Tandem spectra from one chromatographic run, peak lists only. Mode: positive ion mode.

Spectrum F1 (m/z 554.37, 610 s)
peak_mz = { 132.98,216.92,284.82,292.23,321.94,342.20,362.93,408.88,418.74,510.34,543.38,543.88,544.38,551.36,551.64,552.36,554.25,554.37,554.54 };
relInt = { 6,6,6,7,7,7,6,6,6,7,7,6,8,5,5,6,6,100,4 };

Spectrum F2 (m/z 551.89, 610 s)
peak_mz = { 158.98,209.21,277.18,299.91,336.27,371.87,420.88,424.31,471.34,510.40,510.49,528.00,543.88,544.38,548.82,549.27,551.64,551.87,551.90 };
relInt = { 68,53,62,58,85,55,94,77,53,55,79,77,61,58,67,67,85,77,100 };

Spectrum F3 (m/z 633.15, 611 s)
peak_mz = { 158.97,159.98,184.88,226.96,227.96,230.92,243.17,263.12,311.21,362.92,363.93,431.08,431.92,438.29,498.90,499.90,599.39,600.36,631.46,631.58,633.15,633.42 };
relInt = { 16,9,9,45,9,8,11,10,9,39,17,8,9,8,15,15,9,9,14,8,100,12 };

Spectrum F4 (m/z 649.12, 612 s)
peak_mz = { 158.96,204.06,226.95,254.14,263.13,306.90,362.92,378.89,379.89,418.59,419.25,430.91,444.86,460.76,473.10,524.83,581.05,617.92,643.60,647.43,649.12,649.42 };
relInt = { 23,8,24,9,10,9,11,8,8,7,8,8,8,8,7,6,9,10,9,21,100,14 };

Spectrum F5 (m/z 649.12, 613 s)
peak_mz = { 158.96,159.42,185.11,226.96,252.83,305.87,329.23,362.93,378.90,379.91,442.87,476.27,505.33,505.36,514.86,645.50,647.43,649.12 };
relInt = { 16,6,7,9,7,6,6,5,4,7,6,7,6,8,6,6,12,100 };

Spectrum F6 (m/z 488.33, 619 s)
peak_mz = { 133.08,137.01,177.11,216.93,226.95,254.65,284.92,289.16,352.90,354.89,355.18,391.11,420.88,469.37,471.46,477.84,485.38,488.33 };
relInt = { 7,7,7,6,13,7,9,7,9,5,7,8,13,9,7,8,7,100 };

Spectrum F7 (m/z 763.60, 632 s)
peak_mz = { 144.53,158.96,174.93,203.06,216.93,226.95,270.98,290.94,352.89,383.25,393.30,394.30,394.89,395.31,429.64,488.88,498.92,550.92,728.84,736.23,763.52,763.88 };
relInt = { 6,11,6,8,8,8,8,6,6,10,100,32,6,10,7,9,7,6,6,6,14,9 };

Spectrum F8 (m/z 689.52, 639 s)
peak_mz = { 46.07,166.87,216.92,226.95,251.16,313.93,336.93,352.05,362.93,383.92,420.89,472.90,498.90,538.46,557.89,591.50,656.19,658.38,659.12,686.47,686.80,689.51 };
relInt = { 7,7,8,8,10,9,9,8,8,10,11,8,9,9,9,7,9,8,7,9,9,100 };

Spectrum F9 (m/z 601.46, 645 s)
peak_mz = { 59.98,104.67,158.97,192.95,226.95,242.85,284.81,288.93,362.93,430.90,531.40,559.35,566.90,568.54,599.48,601.40,601.46,601.78 };
relInt = { 11,8,8,8,24,9,10,8,11,8,8,10,7,10,9,10,100,9 };

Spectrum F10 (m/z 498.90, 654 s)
peak_mz = { 128.14,158.96,160.96,162.94,226.95,227.96,294.94,297.00,345.91,362.93,363.94,429.34,430.92,431.11,457.04,468.80,495.57,496.33,496.83,497.31,497.37 };
relInt = { 6,21,5,5,100,9,8,7,6,20,5,5,5,5,6,5,5,9,6,5,7 };

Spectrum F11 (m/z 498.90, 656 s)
peak_mz = { 158.96,158.99,226.95,227.96,252.90,294.94,362.92,363.95,430.91,430.95,456.83,457.12,495.84,496.31,496.36,497.33,497.38,499.19,499.25 };
relInt = { 17,10,100,8,8,20,37,7,11,7,7,5,6,9,8,11,7,7,6 };

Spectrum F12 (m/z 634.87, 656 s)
peak_mz = { 106.96,109.10,158.96,159.98,216.92,226.95,227.95,230.94,312.20,362.93,363.94,430.92,498.90,523.33,549.02,566.88,598.40,603.91,631.46,632.45,632.67,634.87 };
relInt = { 9,10,53,9,12,100,12,9,11,46,18,36,14,10,10,18,9,10,11,15,10,12 };

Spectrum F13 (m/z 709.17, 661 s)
peak_mz = { 144.93,158.96,200.96,226.95,231.89,235.13,243.94,266.90,292.20,296.93,385.18,389.24,430.90,504.98,579.17,589.71,689.96,705.48,706.49,707.17,709.17,709.54 };
relInt = { 6,6,5,7,5,5,6,6,6,6,6,7,6,8,6,6,9,6,7,100,61,7 };

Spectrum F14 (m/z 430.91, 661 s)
peak_mz = { 55.00,60.75,136.82,158.96,159.97,184.89,226.95,227.95,228.96,229.66,294.93,312.29,320.86,350.23,362.93,365.11,428.31,429.32,431.28 };
relInt = { 6,6,7,22,5,5,100,8,7,4,6,6,5,5,3,5,11,5,4 };

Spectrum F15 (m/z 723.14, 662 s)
peak_mz = { 93.42,149.74,158.97,175.95,198.96,200.95,226.95,226.97,256.96,292.19,311.93,402.93,430.91,447.90,448.90,515.90,625.49,686.49,687.43,709.70,721.48,723.14 };
relInt = { 4,4,11,4,4,5,13,5,4,5,4,4,5,10,6,5,4,4,4,4,5,100 };

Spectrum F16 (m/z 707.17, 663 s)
peak_mz = { 158.97,226.95,243.94,267.18,329.20,362.92,379.91,385.74,430.92,431.92,432.92,436.87,462.32,499.91,566.88,691.69,691.98,697.20,705.47,706.95,707.17,707.28 };
relInt = { 5,8,3,2,2,4,2,2,5,3,2,2,2,3,3,3,3,2,2,3,100,2 };

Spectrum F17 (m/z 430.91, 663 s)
peak_mz = { 90.98,148.95,158.96,194.99,200.02,226.48,226.95,227.29,227.96,229.86,294.93,309.39,336.32,428.30,429.32,429.36,431.29 };
relInt = { 6,6,23,7,7,6,100,6,7,6,6,8,6,6,6,8,7 };

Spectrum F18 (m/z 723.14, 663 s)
peak_mz = { 158.97,186.13,226.95,231.83,243.94,313.00,362.93,379.92,396.91,400.04,404.94,430.91,447.90,532.85,584.90,591.49,592.50,646.08,664.94,721.47,723.14,723.49 };
relInt = { 21,12,29,8,11,7,12,8,8,11,7,33,8,7,15,11,7,9,9,11,100,7 };

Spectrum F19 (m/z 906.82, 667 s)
peak_mz = { 133.00,158.96,226.95,226.99,228.96,283.28,294.95,304.12,362.93,430.91,498.91,566.89,574.88,634.88,653.88,702.86,703.87,704.87,708.18,770.86,771.86,838.84 };
relInt = { 8,16,100,8,8,8,12,7,29,33,22,15,9,19,9,42,8,11,7,18,14,8 };

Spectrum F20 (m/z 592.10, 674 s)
peak_mz = { 185.10,186.88,216.92,227.97,252.90,252.96,262.07,362.07,363.11,364.11,394.06,395.06,442.07,456.84,467.12,563.12,588.42,589.39,589.93,590.51,592.10,592.46 };
relInt = { 10,8,11,9,11,8,7,7,8,10,11,11,9,8,8,10,8,14,8,9,100,14 };

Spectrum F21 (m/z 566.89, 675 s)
peak_mz = { 90.97,158.96,226.95,227.95,229.36,281.29,294.94,298.94,327.84,362.92,363.93,370.01,430.91,431.92,498.91,513.78,522.47,523.39,529.31,563.35,564.37,565.34 };
relInt = { 6,38,100,6,5,5,20,5,5,93,14,5,86,13,11,5,5,5,6,5,5,5 };

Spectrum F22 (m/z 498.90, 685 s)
peak_mz = { 61.82,90.97,144.93,158.97,163.00,213.18,226.95,227.95,228.96,230.09,294.94,295.94,310.28,362.93,398.00,432.98,455.31,475.41,495.58,496.30,496.82,498.88 };
relInt = { 7,5,5,8,7,5,100,10,5,6,15,8,5,24,6,7,5,5,5,6,6,5 };

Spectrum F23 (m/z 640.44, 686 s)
peak_mz = { 121.01,158.96,226.95,286.85,311.29,314.20,326.21,352.89,364.97,371.17,379.76,389.17,437.87,439.13,472.90,473.22,501.89,607.38,636.88,637.96,640.44,640.60 };
relInt = { 15,11,39,11,14,12,15,10,10,20,11,10,10,10,11,12,11,10,11,24,100,20 };

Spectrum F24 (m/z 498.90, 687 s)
peak_mz = { 90.98,92.58,146.12,158.96,226.95,228.95,294.94,295.95,315.18,357.05,362.93,386.92,430.92,466.81,495.83,496.33,496.81,497.33,497.38,499.27 };
relInt = { 4,6,4,14,100,4,10,6,4,5,13,4,5,5,4,5,5,4,4,6 };

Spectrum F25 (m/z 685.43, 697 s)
peak_mz = { 107.97,158.97,207.96,226.95,294.93,362.93,365.34,410.86,425.93,430.92,430.96,447.28,524.33,619.55,655.42,665.74,681.50,682.56,683.54,683.63,685.43,685.60 };
relInt = { 4,7,3,5,3,5,3,3,3,5,4,3,3,6,3,3,3,3,4,4,100,3 };

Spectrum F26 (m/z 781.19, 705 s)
peak_mz = { 69.57,158.96,181.05,226.95,244.16,287.02,302.07,372.09,373.09,514.87,583.86,680.50,715.23,764.54,777.53,778.85,779.19,779.51,780.80,781.19,781.33,781.51 };
relInt = { 4,4,5,14,4,4,4,4,4,5,5,5,4,5,4,4,4,12,6,100,5,7 };

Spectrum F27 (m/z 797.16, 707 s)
peak_mz = { 128.95,200.96,226.95,286.52,362.92,417.29,430.91,498.90,504.34,514.87,531.13,556.84,592.82,637.45,728.49,733.30,763.50,776.78,793.54,793.89,795.48,797.16 };
relInt = { 5,6,18,5,7,6,14,6,5,5,5,5,5,6,5,8,6,5,6,5,8,100 };

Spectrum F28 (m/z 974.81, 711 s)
peak_mz = { 158.96,226.95,227.96,294.94,320.91,362.93,363.93,405.04,422.88,430.92,566.90,634.88,655.98,702.86,770.85,771.85,838.84,838.98,839.84,882.76,906.83,974.75 };
relInt = { 13,100,10,16,7,31,8,6,6,25,12,15,6,25,15,7,25,6,10,6,8,27 };

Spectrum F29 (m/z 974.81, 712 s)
peak_mz = { 129.52,158.96,226.95,227.95,294.94,352.92,362.93,430.91,441.89,469.04,566.89,567.89,634.87,692.83,702.86,770.85,838.83,839.84,873.33,906.82,974.48,974.76 };
relInt = { 7,12,100,11,19,9,47,19,8,7,10,7,10,7,30,19,25,14,7,18,7,24 };

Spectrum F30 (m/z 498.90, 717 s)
peak_mz = { 116.06,158.96,226.65,226.95,227.95,229.17,294.94,295.10,362.93,371.17,372.88,390.88,404.00,430.91,435.08,481.02,496.31,496.38,497.39 };
relInt = { 6,22,5,100,10,5,10,5,16,6,5,5,5,7,5,5,4,5,8 };

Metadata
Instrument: maXis
Preparation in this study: Compounds in DMSO at 10 mM, pooled from plate wells, analysed by LC-MS/MS on a maXis qTOF.
This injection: extract: DMSO; source collection: NIH clinical collection plate; material: pooled drug library compounds in DMSO; run type: standard
Title: FDA(Selleckchemicals) NIHcollectionIandII
